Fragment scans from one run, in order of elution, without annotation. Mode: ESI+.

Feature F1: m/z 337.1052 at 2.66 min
337.1059:999 327.0726:125 324.0995:39 322.1141:46 318.1232:38 318.0634:46 318.0267:35 317.9256:39 315.0949:48 314.1420:44 313.0686:94 303.0763:45 298.9995:36 272.0647:60 271.0591:178 261.1881:36 236.0890:48 219.0532:35 219.0163:72 207.0629:42 205.0266:35 201.1156:36 199.0833:41 193.0240:52 191.0268:38 182.0287:49 181.0840:35 177.0154:35 175.0384:53 167.1393:42 163.0933:52 153.0905:36 150.9735:35 135.9972:35 94.0408:34 91.0485:34

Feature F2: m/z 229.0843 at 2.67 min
229.0850:999 223.1045:29 214.0632:40 213.0552:18 210.9993:18 210.9658:23 202.9887:26 201.0560:29 194.0525:18 191.0217:44 189.0558:18 188.0529:24 187.0759:25 187.0362:113 186.0684:41 185.0450:18 181.0014:22 178.0205:22 177.0071:91 176.0437:35 175.9664:30 175.0403:156 173.0136:30 164.1296:21 159.0431:74 158.9989:19 145.1053:17 140.9834:21 136.1190:18 135.1179:34 131.0502:36 127.0474:17 118.9449:20 98.9726:55 95.0846:43 95.0456:20

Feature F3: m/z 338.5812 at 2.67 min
331.1387:301 324.0414:253 308.1207:313 303.0669:265 299.0639:301 295.0421:277 287.0507:337 274.0512:337 273.0979:289 273.0668:385 272.0620:301 271.0612:999 271.0139:241 260.1207:265 244.9902:301 238.1256:301 237.0549:313 226.0664:373 219.0054:253 214.9895:313 213.0530:361 207.0480:277 203.0012:325 183.0388:241 179.0721:325 177.0560:710 174.0529:253 161.0333:397 161.0131:241 159.9822:409 159.1136:241 156.0226:253 151.0581:433 94.0734:337 85.0314:470 81.0762:482

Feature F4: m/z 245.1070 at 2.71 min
232.0767:73 227.1411:129 227.0911:108 223.0257:47 221.0241:47 219.0746:78 215.0704:45 209.0504:35 203.0293:52 202.0566:45 189.0522:207 187.0362:54 185.0660:59 178.9879:42 176.0449:61 175.0353:167 165.0308:54 163.0333:66 161.0968:66 159.9998:49 159.0654:52 159.0401:49 150.9605:33 145.0458:78 142.0422:59 136.1232:101 136.0184:71 131.0378:127 127.0395:42 109.0301:61 107.0886:59 101.0564:33 97.0281:52 85.0662:73 85.0217:63 83.0499:999

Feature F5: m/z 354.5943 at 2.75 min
344.0895:214 343.0858:999 343.0315:117 340.0064:72 334.0840:472 327.0396:80 326.0909:62 325.0781:778 325.0016:137 317.0866:70 303.0851:679 267.0663:77 261.0497:62 237.0290:251 228.0324:75 219.0223:186 215.0486:70 207.0423:85 203.0193:104 201.0546:85 198.0402:157 192.0469:77 187.1164:60 182.9923:112 177.0550:211 177.0036:94 173.0297:57 171.9975:82 171.0272:65 157.0137:72 153.0185:482 145.0518:137 145.0309:132 130.9981:67 99.8596:82 85.0288:201

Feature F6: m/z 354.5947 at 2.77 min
346.2363:85 343.0888:999 343.0361:104 335.8684:69 334.0813:226 326.0847:72 325.0781:614 307.0616:66 304.0857:104 303.0861:422 289.0589:66 278.9680:101 275.0539:74 271.0692:109 261.0530:191 254.9796:66 254.0042:69 249.0301:72 239.0722:69 237.0276:122 219.0197:138 208.0072:66 207.0633:77 203.0213:90 182.1486:69 177.0536:311 177.0123:69 171.0876:85 170.9707:101 165.9943:69 160.0504:66 153.0145:117 149.0569:77 124.9339:74 122.0262:66 85.0267:210

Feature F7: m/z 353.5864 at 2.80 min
343.0799:99 334.0506:54 333.0757:160 331.0620:71 327.0663:54 302.0781:142 301.0717:999 299.3486:54 288.0442:110 286.0425:263 280.2957:54 263.0044:110 258.0513:93 255.0447:60 253.0082:86 252.0498:63 251.0506:69 241.1277:67 238.0433:82 237.0275:112 229.0661:80 215.0285:108 205.1218:58 203.0309:93 201.0033:58 198.9147:58 197.0375:54 185.0137:65 175.0801:69 167.0701:91 159.0270:71 153.0185:93 147.0403:73 147.0028:80 142.9995:93 137.0614:71

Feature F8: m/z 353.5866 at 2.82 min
351.7195:95 344.0802:64 343.0530:72 342.0836:81 340.1678:106 336.0963:64 335.1452:83 334.0730:106 333.0749:120 326.0767:86 307.0875:120 302.0798:125 301.1335:64 301.0693:999 298.0947:86 292.0534:72 288.9888:78 286.0500:134 284.0632:67 280.1020:103 272.0365:95 267.0912:75 252.0747:72 245.0556:92 235.0880:78 234.9871:67 184.9469:95 184.0444:67 176.9871:131 175.0449:109 158.9995:109 147.0428:78 132.9575:67 130.0782:78 124.9895:72 98.9757:67

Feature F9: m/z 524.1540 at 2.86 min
524.1526:999 522.2598:29 522.2272:33 498.4992:30 464.1166:22 429.0843:30 393.2002:31 377.1155:23 356.1214:30 355.1213:84 355.0863:29 338.1135:72 337.1089:158 337.0200:23 326.1136:24 325.1068:36 322.0817:32 307.0928:28 306.0832:47 305.0800:145 301.0702:23 292.0732:33 290.0574:74 281.0816:22 277.0845:65 265.0908:45 262.0626:34 249.0913:48 245.0563:21 234.0668:26 223.0750:23 207.0643:22 201.0518:104 170.0430:78 152.0242:25 137.0606:65

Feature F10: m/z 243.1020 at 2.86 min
243.0994:999 238.0144:118 235.0825:87 234.9517:50 225.9945:71 218.9263:65 215.9169:84 213.0499:177 211.0839:78 209.9314:47 207.0480:62 203.0611:59 201.0730:99 199.0361:68 197.1155:74 197.0664:78 195.0151:65 191.0287:149 190.9887:81 190.0626:152 189.0554:549 187.0412:192 175.0445:96 173.0660:96 161.0671:74 159.0433:143 158.0702:62 155.0536:56 153.0081:68 132.0561:74 131.0489:211 116.0548:68 99.0427:65

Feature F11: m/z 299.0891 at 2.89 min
299.0875:999 297.0981:31 289.9477:31 288.1158:33 287.0927:23 286.1215:22 281.0944:29 281.0720:36 278.0917:36 277.0755:22 275.1005:55 266.0907:52 258.2530:32 258.0899:29 258.0486:24 258.0229:25 253.9974:25 250.9323:22 249.1266:22 248.7859:27 241.0320:28 233.1475:29 231.1039:59 230.9273:27 219.0207:23 212.0459:31 207.0408:21 206.0718:45 201.1712:25 195.0816:26 194.0769:23 175.0314:32 171.1078:24 158.9979:26 149.0158:34 92.0581:28

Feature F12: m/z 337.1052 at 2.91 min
337.1032:999 335.2245:49 328.1104:51 321.0865:41 316.0620:59 313.1358:39 307.0385:67 301.0399:38 300.1420:46 295.0688:39 287.0557:41 283.0959:57 279.0926:59 278.0541:46 261.0591:38 238.1039:59 238.0400:65 232.1024:56 218.1146:38 217.1620:49 214.0172:39 207.0755:67 205.0265:52 194.1035:43 188.0723:41 187.1498:47 187.0411:64 186.0085:43 182.1007:43 180.2218:56 177.0582:192 151.0359:52 141.0485:54 105.0318:47 98.9741:52 82.0754:64

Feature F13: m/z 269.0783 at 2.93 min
269.0771:999 262.9812:115 262.1003:100 259.1427:71 251.0642:71 250.1262:71 238.0818:82 237.0259:47 227.0975:50 221.1169:71 219.0201:71 202.9825:53 198.9529:56 197.0300:82 195.1345:74 191.1690:53 191.1437:82 147.0320:91 142.9989:103 140.0802:38 139.0745:41 133.0664:100 121.0236:59 117.0004:53

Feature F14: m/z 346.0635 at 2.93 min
346.0647:999 344.2330:153 333.0587:194 332.0501:282 331.9821:148 330.0190:125 324.0706:208 319.0669:148 318.1415:125 317.0046:171 315.0616:176 308.0817:139 303.0507:176 301.0653:134 297.0924:273 282.9323:166 280.0913:185 273.0277:134 261.1836:227 245.1153:282 243.1785:199 241.1460:204 239.0459:153 231.0253:125 229.0868:125 223.1313:509 222.0472:194 219.0353:227 184.0944:120 175.0373:120 164.0704:125 157.0219:157 137.0953:171 128.9843:148 116.9851:213 93.0647:162

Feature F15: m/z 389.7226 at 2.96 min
389.7216:999 377.1155:46 376.7318:43 375.7259:68 366.0814:62 361.7910:53 357.1991:45 354.2007:132 351.2176:63 349.1238:65 340.1926:83 334.1904:102 322.0586:46 298.1647:92 273.0815:46 265.1020:62 263.0840:49 240.0413:46 237.1344:78 219.0203:76 216.1023:47 207.0666:88 197.0097:50 195.1114:83 194.1263:73 185.1041:56 178.0607:57 171.1121:56 170.0591:78 152.9879:43 150.0681:56 132.0811:47 132.0184:42 130.0655:45 119.0469:62 107.0877:55

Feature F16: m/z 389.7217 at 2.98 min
389.7210:999 387.1982:77 379.0298:51 376.2273:124 375.7273:139 367.1574:64 367.0811:64 360.7642:62 358.0792:53 354.2082:110 341.1795:49 340.1970:77 323.2224:49 314.9148:64 308.8791:51 306.0705:51 255.1616:126 254.1673:154 251.1021:66 211.1517:64 208.0677:70 207.0999:73 207.0728:59 206.0811:62 186.1008:60 177.0050:88 174.0115:71 165.0812:55 161.1316:51 161.0883:55 159.0890:102 119.0513:91 112.0876:51 91.0540:90 89.0389:68 86.0956:91

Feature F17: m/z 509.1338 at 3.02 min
509.1313:999 495.1738:67 494.1834:332 494.1434:71 473.2217:106 451.1638:120 427.2097:85 401.0573:70 399.1752:70 395.0666:195 377.1942:128 377.0528:153 367.1916:74 351.1126:71 337.0769:63 317.1796:102 317.0555:79 307.1311:155 303.0909:85 253.0028:63 252.0204:64 208.0632:61 207.0648:739 199.1389:73 199.1107:63 193.0862:61 191.0798:146 179.0652:63 175.0386:349 165.0898:69 159.1191:74 159.0858:96 153.0217:70 129.0538:73 127.0367:71 85.0289:69

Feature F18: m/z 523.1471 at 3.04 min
520.2089:23 507.4908:44 501.1501:27 498.7104:21 498.4801:25 442.9900:18 397.4855:18 370.1285:34 369.1215:107 359.1128:47 351.1070:50 337.1041:41 325.2806:19 298.2110:21 298.0843:19 277.0439:18 275.0947:29 267.0587:18 255.2005:19 229.0981:21 209.0722:32 208.0652:61 207.1310:18 207.0649:999 177.0514:23 175.0384:128 164.1156:20 164.0674:19 164.0477:18 153.1281:18 153.0574:20 151.0390:22 147.0405:22 146.0503:18 121.0949:24 119.0510:56

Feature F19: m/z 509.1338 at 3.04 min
509.1346:279 495.1892:108 495.1280:48 494.1771:999 473.2297:61 469.2144:51 451.1704:184 433.1651:60 427.2076:51 421.1811:44 415.1533:46 396.0647:51 389.1767:89 377.0547:71 375.0906:45 364.0869:72 350.1401:72 347.1576:51 332.1281:51 307.1295:189 281.0763:85 263.1342:63 251.0741:59 242.1281:51 225.0349:54 207.0655:174 192.0871:49 191.0815:230 187.0832:55 185.1073:55 177.0499:43 173.0671:64 151.1153:54 151.0739:46 127.0363:44 117.9963:43

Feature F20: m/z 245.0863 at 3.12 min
239.0992:235 231.0924:196 231.0583:167 230.0801:147 229.0871:186 217.0757:245 215.0675:196 214.0647:333 213.0970:176 209.0988:167 207.1297:206 203.8477:176 203.0260:225 202.0553:245 202.0066:186 201.0628:333 191.0440:382 190.0553:578 189.0580:999 188.0703:157 188.0488:245 186.0630:274 183.0439:216 178.0897:274 177.0513:235 175.0387:235 165.0280:255 161.1320:167 149.0986:353 138.0985:206 135.0775:313 132.0540:255 131.0482:421 120.9921:235 83.0506:264

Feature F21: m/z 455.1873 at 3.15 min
455.1919:999 453.1418:169 452.1534:104 446.1377:104 439.1830:110 434.1513:94 431.1675:91 401.1159:123 377.9594:107 370.8960:91 370.1491:101 369.1526:460 315.1295:91 302.8608:126 281.0740:107 256.0394:120 237.9908:88 237.0014:97 229.0884:136 221.0435:97 212.0960:198 207.0688:169 190.0706:172 189.1016:97 185.0774:97 175.0425:88 163.0376:126 161.0607:84 147.1146:88 147.0816:88 146.9838:94 145.1006:114 140.0668:91 127.0399:84 111.0777:133 102.8594:130

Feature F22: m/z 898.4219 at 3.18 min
898.4229:999 895.3658:73 764.6843:71 743.3298:80 671.2947:104 667.2219:93 596.2532:69 577.2266:99 557.1259:71 545.2468:80 543.2413:110 540.2620:71 443.1974:95 442.1059:86 441.1972:75 387.1836:71 369.1266:84 358.1666:71 357.1589:195 351.1364:73 315.1438:119 303.0681:69 293.1415:71 285.0559:77 257.1284:80 257.1143:73 254.1465:69 249.0599:82 226.1183:181 226.0664:113 198.1243:84 196.1084:82 179.1806:95 177.0532:71 159.0894:91 135.1261:80

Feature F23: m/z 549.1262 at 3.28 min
549.1273:319 547.3481:207 547.2622:44 546.2652:23 546.1646:35 517.5453:21 505.1329:27 498.9054:23 490.8885:29 398.0270:29 396.9843:24 367.1162:25 318.1279:21 304.0824:61 303.0857:42 303.0479:33 302.0746:149 301.0705:999 301.0137:45 298.0205:21 289.1227:21 287.0432:26 286.0481:223 283.0479:21 276.9531:21 272.0539:30 271.0477:63 258.0525:42 233.0917:21 223.0067:25 211.0750:22 207.0594:42 175.0387:27 150.0998:21 145.1039:21 135.1127:21

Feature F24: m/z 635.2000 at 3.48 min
635.2076:999 633.3978:168 633.3528:276 633.3155:228 632.3358:689 617.1844:211 595.2066:181 589.1974:362 543.2059:164 527.1974:301 509.1924:164 508.5005:151 503.2019:177 487.1954:185 485.1919:865 469.1860:202 467.1792:241 465.1922:155 456.2031:164 449.1928:215 449.1678:211 441.1532:151 389.1669:353 371.1504:254 355.1232:185 353.1511:250 337.0848:289 331.0835:159 319.1746:181 282.1571:151 237.0720:207 207.0635:164 197.0896:159 169.0854:155 161.0581:151 157.1035:207

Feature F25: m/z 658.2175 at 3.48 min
636.2109:335 635.2002:999 618.1926:59 617.1918:174 608.2020:61 607.1990:146 591.2030:67 590.2039:133 589.1962:311 545.2036:72 521.1646:66 504.1817:56 493.1754:68 486.1879:204 485.1874:542 483.1964:88 468.1771:55 467.1753:205 449.1693:101 439.1735:54 433.1518:77 431.1779:67 415.1473:90 397.1370:56 389.1639:123 389.1291:52 383.1470:56 371.1480:120 371.1155:52 337.1050:59 329.1367:71 319.0701:52 309.1080:54 307.1306:52 283.0984:56 267.1058:58

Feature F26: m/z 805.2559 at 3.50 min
803.3319:62 803.2386:50 803.2240:42 657.2181:47 644.2225:47 644.1924:45 643.2103:42 625.2244:58 625.1942:69 623.2059:52 563.1648:83 539.1592:112 501.1762:50 498.1500:326 497.1461:999 496.1370:47 495.1394:139 422.0867:42 419.0873:52 392.2616:47 311.0877:41 303.0858:52 301.0744:89 291.1685:61 245.0421:76 219.0288:49 195.0661:263 195.0282:129 179.0318:215 175.0347:45 167.0763:42 153.0549:181 153.0170:436 150.0634:70 149.0595:318 129.0561:132

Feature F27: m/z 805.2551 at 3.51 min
803.3207:110 803.2418:125 721.7941:110 677.2214:116 643.1910:151 627.1896:104 623.8680:104 604.3324:98 584.3842:156 531.1400:113 503.1893:107 498.1409:223 497.1418:999 497.0941:116 496.2439:98 495.1272:162 487.0434:93 479.1359:330 477.2908:93 451.1353:96 438.0195:104 402.4740:96 385.1234:101 355.0838:101 313.0688:116 311.0860:353 303.0831:96 301.0733:356 215.0916:96 207.0631:209 195.0624:498 179.0317:133 153.0562:211 153.0179:345 150.0709:96 147.0651:203

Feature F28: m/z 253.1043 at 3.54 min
253.1044:999 239.9382:55 238.0791:63 235.9472:50 235.0039:50 234.9563:216 234.9284:131 234.1114:74 232.0918:32 228.9874:63 223.0535:116 217.9719:55 210.0698:55 209.0690:68 206.1651:55 199.1757:58 183.0641:37 180.0724:53 179.0677:223 176.0727:55 175.0978:68 144.1609:97 138.0609:45 137.0566:552 123.0391:455 121.0607:50 121.0223:34 109.0633:71 99.0437:60

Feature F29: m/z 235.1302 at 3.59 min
235.1303:999 233.0737:50 218.1069:77 203.9424:100 179.0738:69 168.9522:85 162.0210:77 158.9930:85 137.0703:108 123.1187:92

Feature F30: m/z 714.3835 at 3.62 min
714.3855:999 704.2604:53 696.3752:126 688.4532:49 686.3824:51 616.3171:48 615.3184:104 599.1857:49 519.2703:66 518.2375:84 500.2560:99 491.2642:66 490.2663:119 469.1116:55 417.2183:158 405.1128:70 393.2483:69 375.2294:67 369.1235:56 367.0860:51 360.1931:58 356.1641:66 355.2076:49 337.1067:73 304.2364:59 304.1323:73 294.1809:73 287.1238:48 273.0659:56 207.0634:125 198.1369:52 197.1294:171 195.0803:58 185.0883:53 169.1319:273 113.0821:53

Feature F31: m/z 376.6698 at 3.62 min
376.6663:999 374.9013:79 372.0534:61 365.1219:74 356.6557:76 356.1575:66 355.1615:132 355.0974:63 354.6562:350 354.1684:58 352.0974:122 350.1036:66 329.1153:79 326.1417:124 314.1470:112 308.0784:74 305.1067:68 299.0448:58 286.0814:66 281.0987:66 280.0146:114 273.1288:63 269.8512:61 260.0652:119 259.1281:61 256.1376:89 251.1053:68 248.9443:56 239.1006:66 235.1640:61 232.0066:56 218.1019:63 198.0818:74 170.0335:58 160.0287:76 105.0318:84

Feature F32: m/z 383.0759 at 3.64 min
374.1248:106 367.0383:88 363.6555:125 363.0921:92 361.0630:97 359.1158:111 347.1745:180 341.1580:176 338.8848:88 336.8708:102 329.1416:88 313.1385:88 306.0367:120 304.0751:102 299.0944:88 298.1573:120 270.0775:83 268.9778:139 261.0355:120 254.8498:97 253.8809:106 247.0676:83 220.0435:92 213.0811:116 208.1419:130 207.0659:166 200.9920:97 185.0934:97 177.0577:134 168.0794:194 163.0751:83 159.9978:116 156.0614:143 128.0648:125 120.9798:120 105.0331:999

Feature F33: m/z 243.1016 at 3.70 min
243.0994:999 233.0852:66 231.9262:106 213.0878:109 209.9582:75 209.2568:84 201.0584:150 200.0440:47 199.0276:59 194.9423:56 190.0600:84 189.0544:269 176.0739:94 175.0405:225 173.0374:84 161.0617:56 160.0499:44 159.0820:59 159.0480:62 156.0520:69 145.0679:131 145.0256:69 132.0418:165 131.9743:66 131.0513:119 129.0711:84 128.0635:69 121.0303:125 117.0672:50

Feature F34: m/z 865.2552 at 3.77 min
865.2520:210 863.2838:26 863.2355:47 861.3845:35 836.1663:24 721.1989:35 720.2019:154 719.2031:384 719.0764:20 678.2509:20 663.1827:22 558.1407:62 557.1514:66 519.1675:20 518.1414:111 517.1313:89 463.1805:26 415.2953:20 384.1188:23 381.2399:23 356.0836:204 355.0809:999 340.0625:49 338.1049:22 328.0521:25 324.0651:23 323.0583:86 284.1060:22 255.1434:26 233.1117:25 208.9947:23 208.0650:24 207.0642:35 190.0607:28 189.0559:56 129.0687:27

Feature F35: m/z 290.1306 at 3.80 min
290.1285:999 288.1740:48 288.0893:264 278.0933:79 275.1109:74 275.0777:66 273.1927:55 273.0640:193 268.0885:79 266.0749:137 264.8571:79 251.0701:90 249.0987:53 247.0955:111 245.0823:71 245.0418:74 238.0331:74 234.1060:92 233.1117:198 229.0822:48 227.0570:79 225.0268:71 213.0175:74 173.7842:48 163.0115:45 160.1158:77 159.0448:66 148.0784:82 134.9435:50 132.0421:74 131.0686:69 130.0658:127 127.0387:58 120.0427:119 94.0751:66 90.9784:55

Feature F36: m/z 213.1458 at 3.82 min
213.1445:999 195.1197:48 173.9663:50 171.0643:33 166.9910:52 162.0053:31 152.0422:52 149.9378:24 143.9955:42 143.9805:46 137.0984:28 135.1149:40 128.0607:53 125.9851:131 84.9585:144 83.0849:55

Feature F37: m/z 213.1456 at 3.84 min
213.1482:999 210.0828:112 195.0602:108 191.0348:143 190.9983:66 185.0135:100 179.0451:66 174.1337:85 170.0441:158 167.0078:77 162.0075:251 156.0577:81 143.9977:108 140.0410:120 132.9803:104 131.9726:81 131.9272:116 125.9869:154 99.0751:147 84.9593:197

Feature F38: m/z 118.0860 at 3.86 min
118.0847:999 103.9963:72

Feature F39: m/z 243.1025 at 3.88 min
243.1017:999 229.9440:72 229.0861:49 228.0719:69 226.2179:92 224.1114:69 215.0637:39 213.0865:66 213.0552:105 212.0797:62 212.0368:46 210.0392:95 203.0741:105 197.0987:76 191.0558:43 190.0545:112 189.0541:579 187.0376:204 186.9909:95 186.9694:72 185.0943:56 185.0507:53 183.0808:43 182.1533:79 177.0542:72 176.0478:69 159.0442:89 156.0510:62 146.0821:56 143.0513:89 133.0681:95 132.0524:69 131.0491:99 128.0594:85 116.0677:125 81.0721:85

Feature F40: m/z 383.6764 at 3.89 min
383.6765:999 376.6777:16 375.6675:12 375.1728:53 374.6714:121 370.1768:7 370.1449:5 369.6802:28 369.1666:18 368.6718:50 362.1221:6 361.1706:18 360.6765:18 359.2853:5 354.6736:9 341.1601:8 329.6655:5 326.1641:9 321.1435:5 313.1360:28 306.1219:6 304.1297:9 298.1522:12 288.1500:6 259.1129:6 259.0829:5 246.1575:6 240.1028:5 234.0908:5 217.0872:7 206.0995:6 107.0510:11

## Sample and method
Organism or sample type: Citrus sinensis
Acquired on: maXis 4G
Preparation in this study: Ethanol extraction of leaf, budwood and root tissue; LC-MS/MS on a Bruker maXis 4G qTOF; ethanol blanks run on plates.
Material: Leaf
Setting: orchard grove
Health: Sick
Disease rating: 3.5
Extract: ethanol
Genotype: rootstock Sour Orange
Strain: Parson Brown scion
Data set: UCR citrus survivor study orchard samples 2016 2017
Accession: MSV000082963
